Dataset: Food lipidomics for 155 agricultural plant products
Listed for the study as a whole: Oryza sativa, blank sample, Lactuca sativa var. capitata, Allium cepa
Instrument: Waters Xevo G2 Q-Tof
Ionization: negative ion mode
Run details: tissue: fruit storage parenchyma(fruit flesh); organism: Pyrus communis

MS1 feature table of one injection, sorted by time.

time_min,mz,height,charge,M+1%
12.28,320.718,4.0e2,-,-
12.28,697.490,2.9e2,-,-
12.28,692.447,2.3e2,-,-
12.29,691.421,2.7e2,-,-
12.29,430.636,1.5e2,-,-
12.29,221.851,1.2e2,-,-
12.30,324.716,2.1e2,-,-
12.30,696.473,2.0e2,-,-
12.30,134.038,1.9e2,-,-
12.31,144.882,4.5e2,-,-
12.31,197.810,2.7e2,-,-
12.32,136.052,1.7e2,-,-
12.32,133.014,2.4e2,-,-
12.33,101.936,2.0e2,-,-
12.33,148.053,3.9e2,-,-
12.35,282.921,1.2e2,-,-
12.35,324.713,5.0e2,-,-
12.35,123.062,1.6e2,-,-
12.35,106.042,2.1e2,-,-
12.35,115.004,1.3e2,-,-
12.35,127.050,1.1e2,-,-
12.36,219.851,2.8e2,-,-
12.36,243.954,3.3e2,-,-
12.37,695.465,2.9e2,-,-
12.37,185.914,1.6e2,-,-
12.37,107.022,1.5e2,-,-
12.37,693.450,2.2e2,-,-
12.37,286.763,1.6e2,-,-
12.38,219.846,3.4e2,-,-
12.38,144.883,3.5e2,-,-
12.38,697.468,1.9e2,-,-
12.39,157.929,2.6e2,-,-
12.39,324.716,2.5e2,-,-
12.39,195.815,2.0e2,-,-
12.40,134.039,1.6e2,-,-
12.40,187.944,2.7e2,-,-
12.40,144.880,2.6e2,-,-
12.40,159.975,1.9e2,-,-
12.41,691.446,3.2e2,-,-
12.41,695.474,2.4e2,-,-
12.41,697.483,1.9e2,-,-
12.41,319.224,1.2e2,-,-
12.41,138.021,1.2e2,-,-
12.41,106.041,1.2e2,-,-
12.41,221.847,2.3e2,-,-
12.41,318.717,2.0e2,-,-
12.42,243.900,1.7e2,-,-
12.43,430.620,1.7e2,-,-
12.43,359.872,1.3e2,-,-
12.43,670.457,1.3e2,-,-
12.43,144.882,3.7e2,-,-
12.43,134.035,2.5e2,-,-
12.44,187.948,2.3e2,-,-
12.44,322.720,4.0e2,-,-
12.44,754.423,1.4e2,-,-
12.45,187.939,1.9e2,-,-
12.45,119.946,1.6e2,-,-
12.45,134.897,1.6e2,-,-
12.45,671.461,4.1e2,-,-
12.46,142.884,3.6e2,-,-
12.46,243.899,2.4e2,-,-
12.46,123.063,1.7e2,-,-
12.46,133.019,1.6e2,-,-
12.46,432.624,1.8e2,-,-
12.47,137.038,2.8e2,-,-
12.47,136.053,2.5e2,-,-
12.48,691.432,2.5e2,-,-
12.48,255.822,2.4e2,-,-
12.48,139.006,1.7e2,-,-
12.48,221.842,1.7e2,-,-
12.49,694.449,2.2e2,-,-
12.49,669.448,4.6e2,-,-
12.49,142.885,2.6e2,-,-
12.49,231.930,1.8e2,-,-
12.50,144.881,3.1e2,-,-
12.50,324.715,2.4e2,-,-
12.50,159.896,1.8e2,-,-
12.50,320.718,4.3e2,-,-
12.50,219.849,2.5e2,-,-
12.50,123.058,2.0e2,-,-
12.51,695.465,4.5e2,-,-
12.52,106.043,1.3e2,-,-
12.52,195.817,2.1e2,-,-
12.52,157.930,1.7e2,-,-
12.52,261.888,1.2e2,-,-
12.53,158.976,3.9e2,-,-
12.53,219.845,3.7e2,-,-
12.54,124.053,1.3e2,-,-
12.54,299.199,4.1e2,-,-
12.54,669.461,3.1e2,-,-
12.55,693.456,1.9e2,-,-
12.55,286.753,1.4e2,-,-
12.56,106.038,1.2e2,-,-
12.56,485.279,1.2e2,-,-
12.58,133.016,3.1e2,-,-
12.58,187.945,2.6e2,-,-
12.58,142.885,1.9e2,-,-
12.58,142.881,1.8e2,-,-
12.58,754.437,1.7e2,-,-
12.59,671.461,2.3e2,-,-
12.59,144.879,3.4e2,-,-
12.59,432.631,3.6e2,-,-
12.59,320.717,3.1e2,-,-
12.61,221.842,4.4e2,-,-
12.61,219.847,3.7e2,-,-
12.61,134.896,1.1e2,-,-
12.62,286.754,3.6e2,-,-
12.64,320.720,4.6e2,-,-
12.64,324.714,2.4e2,-,-
12.65,322.715,4.9e2,-,-
12.65,158.980,4.5e2,-,-
12.65,693.460,2.5e2,-,-
12.65,136.054,2.0e2,-,-
12.65,159.983,2.8e2,-,-
12.65,195.812,1.3e2,-,-
12.66,137.034,1.2e2,-,-
12.67,146.967,4.9e2,-,-
12.67,158.977,5.0e2,-,-
12.68,299.206,2.4e2,-,-
12.68,137.007,1.6e2,-,-
12.68,243.892,2.0e2,-,-
12.68,142.881,1.9e2,-,-
12.69,299.201,3.5e2,-,-
12.69,671.472,3.1e2,-,-
12.69,221.842,2.7e2,-,-
12.69,146.970,3.9e2,-,-
12.70,144.877,3.5e2,-,-
12.70,123.057,2.1e2,-,-
12.71,671.460,3.8e2,-,-
12.71,159.979,1.7e2,-,-
12.71,219.854,4.5e2,-,-
12.71,693.456,2.9e2,-,-
12.71,182.842,1.8e2,-,-
12.72,136.052,1.2e2,-,-
12.72,697.480,3.5e2,-,-
12.72,692.438,1.6e2,-,-
12.72,174.959,1.4e2,-,-
12.73,195.810,2.0e2,-,-
12.74,197.804,3.5e2,-,-
12.74,130.042,2.5e2,-,-
12.74,696.468,3.3e2,-,-
12.74,693.445,2.6e2,-,-
12.74,243.898,2.4e2,-,-
12.74,161.890,1.7e2,-,-
12.74,243.905,3.3e2,-,-
12.75,142.884,4.5e2,-,-
12.75,107.024,2.2e2,-,-
12.75,145.053,2.2e2,-,-
12.76,144.880,4.0e2,-,-
12.77,182.835,1.5e2,-,-
12.78,320.715,3.9e2,-,-
12.78,221.843,4.3e2,-,-
12.78,133.015,2.3e2,-,-
12.78,243.905,1.8e2,-,-
12.78,188.947,1.6e2,-,-
12.79,100.935,5.2e2,-,-
12.79,670.454,3.0e2,-,-
12.80,671.472,2.9e2,-,-
12.81,106.044,2.0e2,-,-
12.81,146.969,3.3e2,-,-
12.81,697.489,2.9e2,-,-
12.81,142.886,2.5e2,-,-
12.81,214.881,1.5e2,-,-
12.81,120.054,1.2e2,-,-
12.82,299.197,1.7e2,-,-
12.82,197.808,1.4e2,-,-
12.82,144.888,3.4e2,-,-
12.82,696.472,2.4e2,-,-
12.82,182.840,1.9e2,-,-
12.83,187.863,3.8e2,-,-
12.83,221.846,3.5e2,-,-
12.83,160.841,1.6e2,-,-
12.83,144.880,4.8e2,-,-
12.84,692.428,2.7e2,-,-
12.84,107.024,1.8e2,-,-
12.84,100.932,5.0e2,-,-
12.84,133.018,2.3e2,-,-
12.85,187.943,4.5e2,-,-
12.85,121.040,2.5e2,-,-
12.85,100.935,5.1e2,-,-
12.85,693.451,4.2e2,-,-
12.85,106.043,2.1e2,-,-
12.86,123.057,2.7e2,-,-
12.86,107.029,1.7e2,-,-
12.86,124.051,1.2e2,-,-
12.87,255.824,3.3e2,-,-
12.87,195.904,1.2e2,-,-
12.88,123.054,2.4e2,-,-
12.88,182.839,2.1e2,-,-
12.88,189.862,2.6e2,-,-
12.88,162.841,2.0e2,-,-
12.88,168.887,1.9e2,-,-
12.88,318.717,1.5e2,-,-
12.89,121.040,2.6e2,-,-
12.89,191.854,2.2e2,-,-
12.89,187.860,2.7e2,-,-
12.90,261.886,1.5e2,-,-
12.90,671.459,1.6e2,-,-
12.90,160.839,1.4e2,-,-
12.90,144.879,1.4e2,-,-
12.91,141.869,5.1e2,-,-
12.91,669.459,4.1e2,-,-
12.91,146.965,4.1e2,-,-
12.91,671.469,3.7e2,-,-
12.91,670.430,2.6e2,-,-
12.91,693.452,1.8e2,-,-
12.92,100.931,3.6e2,-,-
12.92,158.975,3.5e2,-,-
12.92,693.441,2.5e2,-,-
12.92,692.438,2.0e2,-,-
12.93,132.871,1.4e2,-,-
12.94,670.465,1.6e2,-,-
12.94,121.041,1.5e2,-,-
12.95,669.453,3.7e2,-,-
12.95,107.026,2.1e2,-,-
12.95,322.717,4.2e2,-,-
12.95,160.837,3.3e2,-,-
12.95,158.971,2.7e2,-,-
12.95,130.969,1.9e2,-,-
12.96,189.855,1.9e2,-,-
12.96,182.838,1.5e2,-,-
12.96,143.867,1.3e2,-,-
12.97,187.863,3.3e2,-,-
12.97,691.441,2.4e2,1,43
12.97,243.905,2.0e2,-,-
12.97,158.976,3.3e2,-,-
12.97,137.010,1.6e2,-,-
12.98,100.935,2.6e2,-,-
12.98,141.868,1.5e2,-,-
12.98,107.021,2.2e2,-,-
12.98,134.037,1.6e2,-,-
12.99,324.716,3.0e2,-,-
12.99,160.845,1.9e2,-,-
13.00,320.724,3.8e2,-,-
13.00,322.712,3.9e2,-,-
13.01,182.838,1.8e2,-,-
13.01,188.975,1.9e2,-,-
13.02,189.860,3.8e2,-,-
13.02,324.711,2.3e2,-,-
13.03,263.892,1.5e2,-,-
13.03,692.431,3.3e2,-,-
13.03,304.915,2.3e2,-,-
13.04,691.440,3.2e2,-,-
13.04,187.859,1.9e2,-,-
13.04,143.864,1.6e2,-,-
13.04,132.867,2.6e2,-,-
13.04,133.015,1.5e2,-,-
13.06,221.844,2.9e2,-,-
13.06,134.865,2.1e2,-,-
13.06,191.947,1.4e2,-,-
13.06,219.847,4.8e2,-,-
13.06,320.717,3.2e2,-,-
13.07,142.881,2.4e2,-,-
13.07,130.967,2.9e2,-,-
13.07,182.839,2.7e2,-,-
13.07,695.458,3.2e2,-,-
13.08,225.926,1.3e2,-,-
13.08,304.917,2.7e2,-,-
13.08,122.037,1.6e2,-,-
13.08,263.890,1.2e2,-,-
13.09,162.841,5.0e2,-,-
13.09,109.038,3.1e2,-,-
13.09,121.041,2.8e2,-,-
13.09,669.445,2.8e2,-,-
13.10,162.838,1.6e2,-,-
13.10,130.043,1.5e2,-,-
13.10,187.858,3.6e2,-,-
13.10,142.885,2.4e2,-,-
13.10,133.011,1.5e2,-,-
13.11,160.843,3.9e2,-,-
13.11,146.962,3.1e2,-,-
13.11,221.839,3.1e2,-,-
13.12,669.458,1.9e2,-,-
13.12,210.951,2.0e2,-,-
13.12,107.025,1.7e2,-,-
13.13,130.966,3.5e2,-,-
13.13,162.838,2.9e2,-,-
13.14,320.722,3.7e2,-,-
13.14,182.921,2.4e2,-,-
13.15,189.862,2.7e2,-,-
13.15,136.051,4.4e2,-,-
13.15,214.877,1.3e2,-,-
13.17,695.471,2.0e2,-,-
13.17,180.925,1.9e2,-,-
13.17,168.889,1.7e2,-,-
13.17,182.838,2.1e2,-,-
13.17,141.863,1.9e2,-,-
13.18,134.865,3.3e2,-,-
13.18,182.925,1.7e2,-,-
13.18,134.036,2.9e2,-,-
13.19,160.843,2.2e2,-,-
13.19,107.025,1.9e2,-,-
13.19,110.040,4.0e2,-,-
13.19,261.898,1.3e2,-,-
13.19,121.041,1.2e2,-,-
13.20,214.881,2.4e2,-,-
13.21,121.034,1.3e2,-,-
13.21,691.433,1.1e2,-,-
13.21,123.056,1.3e2,-,-
13.22,221.845,2.5e2,-,-
13.24,142.880,1.2e2,-,-
13.24,132.867,3.0e2,-,-
13.24,134.869,1.9e2,-,-
13.25,322.719,3.4e2,-,-
13.25,106.041,2.0e2,-,-
13.25,189.859,3.4e2,-,-
13.26,322.715,3.9e2,-,-
13.26,132.871,3.8e2,-,-
13.26,146.961,2.5e2,-,-
13.26,142.883,3.7e2,-,-
13.26,130.964,1.4e2,-,-
13.26,144.881,2.7e2,-,-
13.27,162.839,2.8e2,-,-
13.27,168.885,2.4e2,-,-
13.27,136.863,1.7e2,-,-
13.28,180.924,2.7e2,-,-
13.28,324.719,3.1e2,-,-
13.28,182.919,2.4e2,-,-
13.28,257.820,1.8e2,-,-
13.28,136.051,1.6e2,-,-
13.29,160.845,3.6e2,-,-
13.29,214.884,1.5e2,-,-
13.29,119.026,1.5e2,-,-
13.29,121.038,1.8e2,-,-
13.29,178.980,1.4e2,-,-
13.30,160.840,2.6e2,-,-
13.31,320.718,3.3e2,-,-
13.31,210.948,2.3e2,-,-
13.31,134.030,1.4e2,-,-
13.31,276.734,3.0e2,-,-
13.32,180.923,2.2e2,-,-
13.32,669.458,2.1e2,-,-
13.32,142.887,2.2e2,-,-
13.32,168.888,2.1e2,-,-
13.32,142.036,2.0e2,-,-
13.33,169.878,1.9e2,-,-
13.34,221.842,3.9e2,-,-
13.34,160.847,2.7e2,-,-
13.34,143.867,1.2e2,-,-
13.35,197.808,2.4e2,-,-
13.35,130.040,3.0e2,-,-
13.36,133.014,3.4e2,-,-
13.36,106.039,1.4e2,-,-
13.36,187.861,3.4e2,-,-
13.36,298.999,2.8e2,-,-
13.36,107.024,1.9e2,-,-
13.36,276.737,1.5e2,-,-
13.38,219.841,3.5e2,-,-
13.38,174.953,1.6e2,-,-
13.38,223.839,1.3e2,-,-
13.39,221.844,4.2e2,-,-
13.39,189.852,4.1e2,-,-
13.39,141.867,2.2e2,-,-
13.39,178.979,1.5e2,-,-
13.40,132.864,4.1e2,-,-
13.41,107.026,2.4e2,-,-
13.41,210.946,2.1e2,-,-
13.41,189.859,2.1e2,-,-
13.41,162.840,2.0e2,-,-
13.42,160.839,2.6e2,-,-
13.43,136.863,2.6e2,-,-
13.44,166.910,2.2e2,-,-
13.44,197.811,1.5e2,-,-
13.44,206.971,1.4e2,-,-
13.44,243.905,1.2e2,-,-
13.44,195.809,4.0e2,-,-
13.44,187.859,3.1e2,-,-
13.44,164.839,2.2e2,-,-
13.44,121.039,2.1e2,-,-
13.45,143.865,1.5e2,-,-
13.45,142.879,1.8e2,-,-
13.45,100.932,1.1e2,-,-
13.47,162.834,1.9e2,-,-
13.48,197.802,2.2e2,-,-
13.48,195.814,2.1e2,-,-
13.48,206.973,1.9e2,-,-
13.49,122.035,2.4e2,-,-
13.50,199.805,1.3e2,-,-
13.50,182.918,3.4e2,-,-
13.50,106.040,2.3e2,-,-
13.51,278.738,3.8e2,-,-
13.51,182.836,3.1e2,-,-
13.52,210.950,3.4e2,-,-
13.52,174.958,4.0e2,-,-
13.52,197.809,2.6e2,-,-
13.52,136.052,2.3e2,-,-
13.54,160.845,2.8e2,-,-
13.54,141.869,2.0e2,-,-
13.54,195.905,1.1e2,-,-
13.54,219.847,4.2e2,-,-
13.54,322.722,2.8e2,-,-
13.54,136.859,2.3e2,-,-
13.54,162.836,1.6e2,-,-
13.54,160.848,1.5e2,-,-
13.55,134.034,2.5e2,-,-
13.55,142.881,1.8e2,-,-
13.55,170.885,1.3e2,-,-
13.55,219.843,3.9e2,-,-
13.56,163.910,1.2e2,-,-
13.56,178.978,3.7e2,-,-
